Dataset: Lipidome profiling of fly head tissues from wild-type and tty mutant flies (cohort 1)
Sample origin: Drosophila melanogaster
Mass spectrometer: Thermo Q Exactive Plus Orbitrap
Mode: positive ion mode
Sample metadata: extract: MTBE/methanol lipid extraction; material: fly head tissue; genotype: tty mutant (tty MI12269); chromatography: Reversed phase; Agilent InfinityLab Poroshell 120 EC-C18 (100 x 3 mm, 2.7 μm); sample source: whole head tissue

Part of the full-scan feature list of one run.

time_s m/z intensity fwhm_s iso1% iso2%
878 591.535 1.3e5 9 - -
878 790.628 6.6e4 12 - -
878 782.604 6.3e4 7 - -
878 709.617 5.8e4 6 - -
878 407.425 5.1e4 3 - -
879 395.331 8.4e4 11 - -
879 653.405 8.2e4 9 - -
879 790.655 7.2e4 16 - -
879 752.640 5.1e5 13 46 -
879 748.479 3.3e5 11 - -
879 482.530 2.6e5 10 - -
879 770.651 1.9e5 28 57 -
879 822.682 1.9e5 12 - -
879 597.488 1.6e5 19 36 -
879 533.321 1.5e5 12 - -
879 654.603 1.4e5 14 - -
879 608.598 1.0e5 11 - -
879 468.514 9.3e4 11 - -
879 722.594 8.6e4 13 - -
879 325.195 7.6e4 7 - -
879 669.586 7.4e4 13 - -
879 595.605 6.4e4 6 - -
879 423.456 6.4e4 11 - -
879 1008.801 5.4e4 4 - -
879 851.717 5.1e4 4 - -
879 774.504 5.0e4 6 - -
879 878.817 4.7e4 3 - -
880 722.630 2.7e5 10 54 -
880 846.293 1.5e5 11 81 54
880 601.510 9.6e4 12 - -
880 995.824 8.9e4 12 - -
880 737.649 8.3e4 20 - -
880 665.591 7.8e4 9 - -
880 691.572 6.3e4 3 - -
880 625.237 6.3e4 6 - -
880 435.315 5.7e4 3 - -
880 796.666 1.5e5 19 - -
880 818.664 1.0e5 12 - -
880 825.702 1.0e5 25 - -
880 803.637 8.6e4 12 - -
